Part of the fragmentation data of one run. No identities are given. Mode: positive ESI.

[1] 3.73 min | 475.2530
peakList <- data.frame(mz_array = c(80.0528, 89.0583, 102.0670, 133.0852, 134.0868, 144.0729, 155.0987, 177.1134, 178.1094, 188.0966, 210.1147, 221.1359, 232.1280, 475.2518),
  intensity_array = c(74, 300, 167, 252, 69, 55, 145, 147, 61, 74, 86, 182, 60, 999))

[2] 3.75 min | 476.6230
peakList <- data.frame(mz_array = c(80.0527, 89.0584, 102.0641, 111.0716, 124.0813, 133.0841, 144.0765, 146.0928, 152.0573, 155.0965, 166.0895, 177.1123, 199.1244, 221.1413),
  intensity_array = c(139, 999, 232, 97, 321, 980, 130, 275, 113, 236, 185, 713, 238, 174))

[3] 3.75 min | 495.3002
peakList <- data.frame(mz_array = c(89.0585, 133.0857, 144.0769, 166.0864, 177.1088, 188.1005, 210.1170, 221.1391, 232.1339, 306.1609, 396.3285, 414.3371, 489.9679, 491.6006),
  intensity_array = c(999, 770, 623, 190, 226, 271, 147, 331, 415, 138, 665, 692, 175, 156))

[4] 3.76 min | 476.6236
peakList <- data.frame(mz_array = c(80.0534, 89.0599, 90.0607, 102.0673, 111.0721, 124.0790, 133.0846, 146.0936, 155.0975, 177.1093, 178.1136, 199.1210, 221.1394, 474.2549),
  intensity_array = c(238, 762, 79, 123, 94, 299, 999, 337, 265, 547, 126, 179, 123, 107))

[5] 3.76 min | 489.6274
peakList <- data.frame(mz_array = c(87.0436, 89.0584, 102.0686, 133.0846, 146.0932, 155.0989, 166.0895, 177.1113, 188.1017, 221.1364, 232.1284, 243.1500, 254.1363, 265.1685),
  intensity_array = c(306, 963, 358, 999, 172, 608, 225, 443, 371, 185, 234, 225, 202, 254))

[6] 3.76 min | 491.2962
peakList <- data.frame(mz_array = c(80.0541, 87.0410, 89.0576, 124.0792, 131.0702, 133.0835, 146.0901, 166.0886, 177.1096, 199.1260, 221.1354, 254.1436, 414.3343, 489.2334),
  intensity_array = c(190, 151, 924, 260, 133, 999, 215, 159, 898, 254, 286, 105, 192, 435))

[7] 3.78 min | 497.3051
peakList <- data.frame(mz_array = c(87.0425, 89.0579, 102.0677, 133.0845, 134.0882, 155.0985, 177.1119, 199.1254, 215.1263, 221.1387, 259.1527, 265.1672, 479.2821, 494.2931),
  intensity_array = c(194, 712, 219, 925, 233, 250, 999, 390, 794, 256, 140, 196, 168, 225))

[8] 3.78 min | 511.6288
peakList <- data.frame(mz_array = c(89.0581, 133.0842, 144.0781, 166.0890, 177.1109, 188.1029, 215.1268, 216.1266, 221.1172, 221.1345, 254.1396, 303.1799, 309.1977, 479.2838),
  intensity_array = c(690, 717, 259, 228, 210, 350, 999, 133, 192, 259, 156, 149, 131, 320))

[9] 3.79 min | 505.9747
peakList <- data.frame(mz_array = c(80.0553, 89.0584, 102.0661, 124.0794, 131.0667, 133.0842, 134.0860, 155.1016, 177.1089, 199.1194, 221.1367, 232.1295, 265.1475, 501.9489),
  intensity_array = c(98, 895, 308, 263, 168, 999, 142, 168, 529, 83, 199, 115, 88, 77))

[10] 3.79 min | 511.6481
peakList <- data.frame(mz_array = c(89.0584, 133.0867, 144.0715, 146.0871, 155.0963, 175.0978, 177.1118, 178.1141, 188.1072, 210.1151, 215.1263, 221.1416, 309.1791, 373.1320),
  intensity_array = c(999, 938, 128, 224, 305, 125, 568, 133, 187, 160, 925, 187, 256, 133))

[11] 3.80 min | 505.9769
peakList <- data.frame(mz_array = c(80.0530, 89.0584, 90.0609, 124.0774, 131.0696, 133.0846, 144.0746, 146.0922, 155.0989, 166.0880, 177.1118, 210.1173, 221.1354, 243.1533),
  intensity_array = c(154, 832, 102, 268, 92, 999, 105, 186, 226, 91, 607, 85, 333, 91))

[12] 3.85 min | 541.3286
peakList <- data.frame(mz_array = c(89.0585, 124.0769, 133.0850, 177.1111, 178.1102, 210.1064, 215.1261, 216.1297, 221.1350, 241.1464, 259.1508, 283.6941, 316.1727, 523.3115),
  intensity_array = c(772, 255, 897, 526, 147, 160, 999, 177, 360, 130, 180, 158, 138, 324))

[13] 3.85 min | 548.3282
peakList <- data.frame(mz_array = c(88.0508, 89.0578, 102.0667, 133.0856, 155.0984, 166.0893, 168.1062, 177.1097, 213.1233, 215.1269, 221.1382, 232.1223, 295.6899, 353.2172),
  intensity_array = c(130, 519, 347, 999, 340, 134, 227, 505, 151, 124, 491, 127, 137, 244))

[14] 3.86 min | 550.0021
peakList <- data.frame(mz_array = c(80.0518, 87.0418, 89.0580, 102.0659, 124.0786, 133.0852, 146.0905, 155.0982, 177.1097, 178.1106, 199.1237, 221.1343, 232.1339, 276.1741),
  intensity_array = c(194, 167, 774, 452, 480, 999, 289, 383, 738, 182, 340, 543, 173, 164))

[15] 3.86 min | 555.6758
peakList <- data.frame(mz_array = c(89.0577, 124.0784, 133.0831, 166.0900, 177.1106, 188.0996, 195.1224, 215.1229, 221.1371, 265.1663, 309.1940, 347.2011, 353.2175, 525.2849),
  intensity_array = c(999, 138, 522, 267, 657, 246, 195, 696, 426, 291, 189, 174, 150, 138))

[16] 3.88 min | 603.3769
peakList <- data.frame(mz_array = c(89.0580, 125.0930, 133.0850, 177.1148, 197.1156, 215.1259, 216.1294, 259.1551, 303.1914, 329.1931, 347.2021, 567.3424, 585.3521, 603.3785),
  intensity_array = c(84, 63, 67, 41, 65, 999, 65, 152, 56, 40, 57, 89, 156, 106))

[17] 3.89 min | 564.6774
peakList <- data.frame(mz_array = c(89.0575, 102.0660, 124.0774, 133.0849, 155.0953, 164.1041, 175.0977, 177.1095, 190.1168, 221.1322, 261.1546, 277.7765, 281.3247, 284.1537),
  intensity_array = c(390, 115, 265, 999, 178, 109, 140, 680, 206, 406, 159, 131, 156, 156))

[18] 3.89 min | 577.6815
peakList <- data.frame(mz_array = c(87.0413, 89.0568, 124.0787, 131.0694, 133.0846, 161.1181, 177.1116, 221.1369, 243.1514, 380.2182, 391.1894, 404.7028, 557.3190, 575.3085),
  intensity_array = c(156, 999, 321, 166, 729, 173, 622, 214, 162, 138, 156, 142, 187, 204))

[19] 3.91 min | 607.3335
peakList <- data.frame(mz_array = c(89.0589, 133.0835, 180.0954, 181.1181, 185.1355, 190.1225, 232.1275, 287.1471, 303.1797, 419.2205, 423.0787, 427.1211, 464.2207, 607.3256),
  intensity_array = c(90, 109, 92, 67, 64, 68, 98, 79, 71, 99, 64, 70, 73, 999))

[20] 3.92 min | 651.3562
peakList <- data.frame(mz_array = c(117.0945, 215.1263, 216.1271, 218.1375, 254.1413, 390.1984, 458.5243, 494.3028, 527.3236, 614.3757, 648.3229, 648.4031, 649.3281, 651.3599),
  intensity_array = c(12, 22, 12, 17, 15, 15, 15, 18, 19, 20, 15, 30, 14, 999))

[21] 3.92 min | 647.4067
peakList <- data.frame(mz_array = c(89.0578, 133.0828, 197.1116, 215.1269, 216.1297, 259.1567, 303.1774, 347.2067, 611.3577, 612.3655, 629.3719, 630.3777, 643.9978, 647.3975),
  intensity_array = c(89, 121, 70, 999, 90, 132, 130, 121, 53, 82, 87, 48, 99, 144))

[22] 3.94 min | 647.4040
peakList <- data.frame(mz_array = c(125.0949, 133.0850, 215.1252, 216.1251, 217.8699, 259.1561, 303.1754, 364.6507, 464.2462, 611.3626, 629.3782, 644.0049, 645.0231, 647.4075),
  intensity_array = c(104, 379, 999, 118, 99, 313, 106, 99, 108, 108, 299, 144, 97, 382))

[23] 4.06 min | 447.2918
peakList <- data.frame(mz_array = c(97.9766, 159.1081, 166.0872, 189.1631, 193.0493, 194.0485, 202.9454, 237.0688, 296.0901, 428.3194, 429.1407, 445.2131, 445.2383, 447.2896),
  intensity_array = c(34, 24, 28, 26, 112, 23, 26, 32, 35, 33, 24, 33, 36, 999))

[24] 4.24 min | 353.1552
peakList <- data.frame(mz_array = c(81.0695, 133.1034, 175.1009, 186.9275, 201.0251, 233.1138, 235.1303, 258.9712, 293.1357, 294.1332, 337.1938, 337.9993, 351.2147, 353.1570),
  intensity_array = c(127, 108, 99, 102, 95, 92, 391, 118, 251, 130, 124, 143, 162, 999))

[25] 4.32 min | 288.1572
peakList <- data.frame(mz_array = c(112.0736, 135.1144, 137.0571, 171.0430, 175.0737, 185.1173, 188.0392, 203.0687, 204.0769, 218.0894, 229.1338, 267.1007, 278.1482, 288.1591),
  intensity_array = c(95, 103, 155, 285, 124, 92, 129, 725, 232, 92, 87, 90, 108, 999))

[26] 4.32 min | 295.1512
peakList <- data.frame(mz_array = c(91.0490, 95.0852, 105.0302, 153.1248, 159.0441, 215.1301, 217.1168, 221.0360, 235.1279, 237.1124, 259.1994, 263.0203, 273.0951, 295.1488),
  intensity_array = c(98, 149, 73, 273, 70, 87, 82, 84, 124, 73, 132, 68, 124, 999))

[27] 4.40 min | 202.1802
peakList <- data.frame(mz_array = c(108.0425, 137.9693, 142.9543, 152.9509, 156.1722, 159.0902, 174.1813, 175.0520, 184.1654, 184.2053, 188.0691, 202.1764),
  intensity_array = c(71, 85, 65, 54, 68, 79, 379, 45, 209, 54, 51, 999))

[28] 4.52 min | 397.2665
peakList <- data.frame(mz_array = c(113.0891, 121.0961, 152.1055, 175.1030, 207.1125, 211.1563, 245.9163, 378.2892, 380.9825, 383.3116, 391.1633, 392.1965, 395.1627, 397.2716),
  intensity_array = c(79, 79, 60, 66, 60, 62, 55, 62, 64, 68, 64, 74, 117, 999))

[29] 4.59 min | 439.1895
peakList <- data.frame(mz_array = c(83.0078, 129.0624, 151.0726, 177.1248, 249.1068, 279.1681, 319.1450, 354.2160, 359.0633, 374.8099, 379.1731, 380.1761, 383.1574, 439.1946),
  intensity_array = c(63, 57, 59, 118, 70, 96, 89, 59, 96, 57, 70, 126, 61, 999))

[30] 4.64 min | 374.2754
peakList <- data.frame(mz_array = c(145.1004, 147.1148, 159.1154, 185.1305, 199.1456, 213.1602, 227.1775, 239.1766, 254.2016, 273.1841, 337.2506, 355.2611, 356.2633, 374.2744),
  intensity_array = c(72, 42, 87, 55, 56, 59, 48, 73, 73, 60, 76, 999, 253, 87))

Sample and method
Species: Homo sapiens
Instrument: maXis impact HD
Extract: 90% ethanol-water
Material: stool (fecal swab)
Method: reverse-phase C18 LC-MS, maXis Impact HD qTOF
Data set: American Gut Phase 1 - Metabolomics
Repository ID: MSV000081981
